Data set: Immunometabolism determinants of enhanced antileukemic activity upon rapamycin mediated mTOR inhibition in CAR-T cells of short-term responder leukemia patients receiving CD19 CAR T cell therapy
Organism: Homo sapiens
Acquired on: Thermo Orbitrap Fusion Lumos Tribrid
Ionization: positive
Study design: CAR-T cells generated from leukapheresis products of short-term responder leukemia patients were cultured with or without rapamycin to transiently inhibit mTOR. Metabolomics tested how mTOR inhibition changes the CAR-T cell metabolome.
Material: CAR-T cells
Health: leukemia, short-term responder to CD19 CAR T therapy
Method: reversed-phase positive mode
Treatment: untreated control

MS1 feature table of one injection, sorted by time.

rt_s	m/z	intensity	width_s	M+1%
938	113.0596	1.8e6	78	-
938	418.2438	1.8e6	74	-
938	341.1957	1.7e6	44	-
938	165.0910	1.7e6	145	-
938	338.2175	1.7e6	4	-
938	448.2543	1.7e6	27	-
938	211.1329	1.7e6	149	-
938	672.5263	1.7e6	7	-
938	271.1539	1.6e6	63	-
938	139.1117	1.6e6	164	-
938	123.1167	1.6e6	155	-
938	466.3011	1.5e6	46	-
938	464.2854	1.5e6	50	-
938	494.2960	1.4e6	67	-
938	446.2751	1.4e6	48	-
938	181.1224	1.3e6	115	-
938	227.1280	1.3e6	125	-
938	424.2544	1.3e6	30	-
938	109.1011	1.2e6	52	-
938	251.1642	1.2e6	65	-
938	316.1756	1.2e6	93	-
938	197.1172	1.2e6	134	-
938	213.1122	1.1e6	37	-
938	292.1757	1.1e6	20	-
938	390.2123	1.1e6	69	-
938	159.1168	1.1e6	123	-
938	490.3013	1.0e6	67	-
938	262.1649	1.0e6	34	-
938	223.1331	9.9e5	136	-
938	552.3374	9.2e5	5	-
938	205.1223	8.4e5	83	-
938	522.3273	8.4e5	32	-
938	508.3115	8.3e5	59	-
938	383.2433	7.8e5	37	-
938	299.1857	7.8e5	12	-
938	366.2122	7.6e5	28	-
938	235.1694	7.5e5	26	-
938	276.1806	7.4e5	41	-
938	423.2759	7.2e5	10	-
938	169.1223	7.2e5	35	-
938	161.1325	7.1e5	58	-
938	464.2492	6.7e5	4	-
938	153.0546	6.5e5	16	-
938	496.3118	6.5e5	12	-
938	180.1020	6.5e5	4	-
938	287.1488	5.9e5	5	-
938	284.1857	5.5e5	7	-
938	538.3223	5.3e5	3	-
939	462.3064	1.3e6	58	-
939	1002.2849	1.1e6	22	41
939	314.1964	9.5e5	30	-
939	444.2957	8.3e5	69	-
939	221.1174	6.6e5	10	-
939	429.2100	6.4e5	5	-
939	504.2805	6.4e5	7	-
939	203.2199	5.5e5	7	-
939	397.2219	1.0e6	26	-
939	450.3063	9.5e5	56	-
939	151.0754	8.9e5	101	-
939	376.1965	8.7e5	89	-
939	512.3065	7.1e5	25	-
939	209.1535	6.8e5	8	-
939	573.2886	6.6e5	9	-
939	1076.3031	6.3e5	19	-
939	191.1067	6.3e5	11	-
939	276.1441	6.0e5	5	-
939	265.2164	5.4e5	4	-
939	483.2950	5.2e5	10	-
939	166.0863	5.2e5	8	-
939	146.9770	5.2e5	4	-
940	557.2933	8.5e5	15	-
940	209.1172	1.7e6	78	-
940	353.1573	1.5e6	6	-
940	434.2750	1.5e6	85	-
940	358.2441	1.5e6	3	-
940	234.1324	1.3e6	4	-
940	323.1854	1.1e6	49	-
940	497.2729	1.1e6	14	-
940	207.1379	1.0e6	86	-
940	140.9957	1.0e6	48	-
940	529.2621	9.9e5	6	-
940	364.1967	9.3e5	77	-
940	539.2833	8.7e5	5	-
940	345.1520	8.7e5	24	-
940	495.2571	8.6e5	5	-
940	511.2520	8.1e5	10	-
940	541.2985	8.0e5	6	-
940	181.0860	7.5e5	75	-
940	463.3769	6.4e5	6	-
940	427.1944	6.1e5	6	-
940	356.2066	5.4e5	8	-
941	348.2017	2.2e6	109	-
941	334.1861	2.2e6	104	-
941	436.2542	2.0e6	90	-
941	415.1941	1.8e6	6	-
941	397.1835	1.8e6	6	-
941	193.1223	1.8e6	155	-
941	374.2173	1.7e6	72	-
941	283.1538	1.6e6	132	-
941	378.2487	1.6e6	56	-
